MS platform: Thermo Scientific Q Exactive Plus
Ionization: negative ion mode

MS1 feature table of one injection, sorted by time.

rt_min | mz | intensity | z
7.74 | 754.3938 | 8.9e4 | 1
7.75 | 361.0932 | 1.1e6 | 1
7.75 | 424.0889 | 1.4e5 | 1
7.75 | 261.1346 | 2.0e5 | 1
7.75 | 509.2397 | 1.2e5 | 1
7.77 | 567.2087 | 3.8e5 | 1
7.77 | 377.1608 | 3.2e5 | 1
7.77 | 273.0772 | 6.5e5 | 1
7.77 | 530.2798 | 4.6e5 | 1
7.77 | 137.0245 | 4.2e5 | 1
7.77 | 319.0826 | 1.8e5 | 1
7.78 | 146.9661 | 4.3e5 | -
7.79 | 784.4417 | 2.4e5 | 1
7.79 | 376.2245 | 1.6e5 | 1
7.80 | 334.1698 | 5.3e5 | -
7.80 | 776.3368 | 4.2e5 | 1
7.80 | 573.1043 | 1.0e5 | 1
7.81 | 271.1555 | 9.6e4 | 1
7.82 | 251.0565 | 1.4e5 | 1
7.82 | 781.4308 | 5.2e5 | 1
7.82 | 146.9661 | 5.0e5 | -
7.83 | 705.3556 | 1.8e5 | 1
7.84 | 422.1761 | 1.5e5 | 1
7.87 | 343.1402 | 2.8e5 | 1
7.87 | 503.2803 | 1.2e5 | 1
7.88 | 367.2128 | 1.3e5 | 1
7.88 | 459.1513 | 9.9e4 | 1
7.89 | 530.2797 | 4.4e5 | 1
7.89 | 309.1001 | 1.0e5 | 2
7.90 | 345.2108 | 1.2e5 | 1
7.90 | 258.0985 | 9.7e4 | 1
7.91 | 209.0457 | 3.6e5 | 1
7.91 | 415.1036 | 3.4e5 | 1
7.91 | 311.0776 | 1.1e5 | 1
7.91 | 289.1659 | 9.0e4 | -
7.92 | 316.0464 | 1.3e5 | 1
7.93 | 656.2974 | 7.4e5 | 2
7.93 | 231.1240 | 1.4e5 | 1
7.94 | 507.1629 | 1.2e5 | 1
7.95 | 241.1084 | 1.1e6 | 1
7.95 | 293.1034 | 1.2e5 | 1
7.95 | 370.1332 | 9.5e4 | 1
7.96 | 422.1759 | 2.2e5 | 1
7.96 | 828.4691 | 2.0e5 | 1
7.96 | 489.1042 | 1.3e5 | 1
7.96 | 245.5650 | 1.0e5 | -
7.97 | 253.0357 | 5.3e5 | 1
7.97 | 137.0245 | 4.3e5 | 1
7.97 | 396.9873 | 2.6e5 | 1
7.97 | 144.0456 | 1.6e5 | -
7.99 | 825.4577 | 4.7e5 | 1
7.99 | 287.1503 | 2.4e5 | 1
7.99 | 317.1146 | 1.1e5 | 1
8.00 | 429.1769 | 1.7e5 | 1
8.00 | 441.1469 | 9.2e4 | 1
8.01 | 749.4035 | 1.7e5 | 1
8.05 | 237.0623 | 6.7e5 | 1
8.05 | 300.0580 | 1.3e5 | 1
8.05 | 303.0513 | 2.0e5 | 1
8.07 | 363.1816 | 1.1e6 | 1
8.07 | 167.0715 | 6.7e5 | 1
8.07 | 341.1244 | 6.4e5 | 1
8.07 | 146.9661 | 5.2e5 | -
8.07 | 414.6668 | 1.5e5 | 2
8.07 | 319.1917 | 1.1e5 | 1
8.08 | 779.4509 | 1.1e6 | 1
8.08 | 387.1300 | 1.6e5 | 1
8.09 | 732.3239 | 6.0e5 | 1
8.10 | 573.1042 | 3.8e5 | 1
8.10 | 287.6120 | 2.2e5 | 2
8.10 | 401.1092 | 1.0e5 | 1
8.11 | 872.5220 | 2.0e5 | 1
8.11 | 95.0561 | 9.3e4 | -
8.12 | 356.2082 | 1.3e5 | 1
8.12 | 445.1904 | 1.2e5 | 1
8.12 | 429.1771 | 9.1e4 | -
8.13 | 145.0871 | 3.4e5 | 1
8.13 | 359.1252 | 1.0e5 | 1
8.14 | 676.3373 | 1.1e6 | 1
8.14 | 869.5108 | 4.2e5 | 1
8.14 | 324.1328 | 1.2e5 | 2
8.16 | 389.0915 | 2.2e5 | 1
8.16 | 405.1770 | 1.2e5 | 1
8.17 | 146.9661 | 5.4e5 | -
8.17 | 295.6094 | 1.2e5 | 2
8.17 | 793.4309 | 1.6e5 | 1
8.19 | 146.9661 | 5.0e5 | -
8.21 | 657.2768 | 3.9e5 | 1
8.22 | 377.1608 | 1.8e5 | 1
8.22 | 364.0312 | 1.1e5 | 1
8.22 | 386.0131 | 1.0e5 | 1
8.23 | 112.9856 | 9.8e5 | -
8.23 | 296.6172 | 2.3e5 | 2
8.23 | 369.0229 | 1.3e5 | 1
8.23 | 823.4786 | 9.3e5 | 1
8.24 | 252.5729 | 2.9e5 | 2
8.24 | 354.1925 | 1.6e5 | 1
8.24 | 239.1292 | 1.5e5 | 1
8.24 | 512.2692 | 9.9e4 | 1
8.25 | 733.3078 | 9.5e4 | 1
8.25 | 916.5507 | 1.8e5 | 1
8.25 | 411.0030 | 1.1e5 | 1
8.25 | 527.2503 | 9.5e4 | 1
8.27 | 345.1017 | 9.0e4 | 1
8.27 | 451.2565 | 1.1e5 | 1
8.28 | 461.1856 | 2.1e5 | 1
8.29 | 146.9661 | 5.1e5 | -
8.29 | 913.5397 | 3.8e5 | 1
8.31 | 273.1711 | 1.4e5 | 1
8.31 | 469.2668 | 2.2e5 | 1
8.31 | 863.3849 | 1.3e5 | 1
8.31 | 340.2132 | 1.1e5 | 1
8.33 | 355.1037 | 4.3e5 | 1
8.33 | 677.3029 | 2.8e5 | 2
8.33 | 245.1396 | 3.9e5 | 1
8.33 | 513.2345 | 2.3e5 | 1
8.33 | 837.4827 | 1.4e5 | 1
8.33 | 203.1291 | 1.3e5 | 1
8.35 | 380.0262 | 3.8e5 | 1
8.35 | 385.0179 | 1.3e5 | 1
8.35 | 238.0778 | 1.0e5 | -
8.35 | 269.0458 | 8.8e5 | 1
8.35 | 385.1506 | 5.7e5 | 1
8.35 | 839.4562 | 3.6e5 | 1
8.35 | 419.2006 | 1.2e5 | 2
8.37 | 575.2710 | 4.4e5 | 2
8.37 | 867.5312 | 7.8e5 | 1
8.37 | 641.2921 | 1.6e5 | 2
8.38 | 311.1503 | 1.1e5 | 1
8.39 | 431.1560 | 2.6e5 | 1
8.39 | 960.5612 | 1.6e5 | 1
8.41 | 243.1239 | 6.9e5 | 1
8.41 | 445.1902 | 6.6e5 | 1
8.43 | 957.5498 | 3.4e5 | 1
8.43 | 229.0177 | 1.8e5 | -
8.44 | 146.9660 | 6.6e5 | -
8.44 | 365.1970 | 3.8e5 | 1
8.44 | 526.2788 | 1.4e5 | 1
8.44 | 387.1789 | 1.3e5 | 1
8.44 | 361.1659 | 9.4e4 | 1
8.45 | 287.0563 | 4.1e5 | 1
8.45 | 613.2865 | 3.4e5 | 1
8.45 | 413.0880 | 1.2e5 | 1
8.45 | 445.1354 | 1.1e5 | 1
8.46 | 137.0244 | 1.6e5 | 1
8.46 | 525.2344 | 1.3e5 | 1
8.46 | 501.2642 | 9.6e4 | 1
8.47 | 560.2657 | 1.6e5 | 2
8.48 | 677.2817 | 2.6e5 | 1
8.48 | 881.5111 | 1.2e5 | 1
8.50 | 301.0355 | 2.5e5 | 1
8.50 | 494.0938 | 1.4e5 | 1
8.50 | 273.1710 | 1.3e5 | -
8.51 | 911.5599 | 7.3e5 | 1
8.51 | 324.1327 | 1.1e5 | 2
8.51 | 352.1546 | 1.1e5 | 2
8.52 | 510.0891 | 4.8e5 | 1
8.52 | 493.0990 | 2.6e5 | -
8.52 | 407.1713 | 1.4e5 | 1
8.52 | 1004.5890 | 1.3e5 | 1
8.53 | 439.1610 | 6.4e5 | 1
8.53 | 253.0649 | 2.3e5 | 2
8.54 | 578.2463 | 2.0e5 | 1
8.54 | 375.1450 | 1.9e5 | 1
8.54 | 289.6176 | 1.3e5 | 2
8.54 | 600.2851 | 1.3e5 | 1
8.54 | 1105.5647 | 9.5e4 | 1
8.54 | 416.9899 | 9.8e4 | 1
8.55 | 433.9800 | 1.8e5 | 1
8.55 | 269.0446 | 1.6e5 | 1
8.55 | 1001.5777 | 3.1e5 | 1
8.55 | 373.1294 | 2.3e5 | 1
8.57 | 445.1902 | 2.9e5 | 1
8.57 | 363.1815 | 2.2e5 | 1
8.59 | 530.2795 | 7.0e5 | 1
8.59 | 317.0668 | 6.9e5 | 1
8.60 | 825.3200 | 1.0e5 | 1
8.61 | 429.1768 | 5.3e5 | 1
8.61 | 399.1298 | 4.0e5 | 1
8.61 | 703.3187 | 1.2e5 | 1
8.61 | 925.5401 | 9.8e4 | 1
8.62 | 473.1092 | 3.6e5 | 1
8.64 | 477.2343 | 1.4e5 | 1
8.64 | 354.1925 | 8.1e5 | 1
8.64 | 955.5708 | 5.7e5 | 1
8.64 | 443.1748 | 2.5e5 | 1
8.64 | 466.2925 | 1.9e5 | 1
8.64 | 758.4319 | 1.2e5 | 1
8.64 | 1048.6171 | 1.2e5 | 1
8.65 | 146.9660 | 6.1e5 | -
8.65 | 475.1823 | 4.5e5 | 1
8.66 | 112.9856 | 1.0e6 | -
8.66 | 582.2789 | 1.1e5 | 2
8.66 | 343.0858 | 1.8e5 | 1
8.68 | 255.1142 | 3.6e5 | 1
8.68 | 146.9660 | 6.3e5 | -
8.68 | 677.2827 | 6.1e5 | 1
8.68 | 1045.6061 | 2.8e5 | 1
8.68 | 729.3277 | 2.0e5 | 1
8.68 | 273.1710 | 1.5e5 | 1
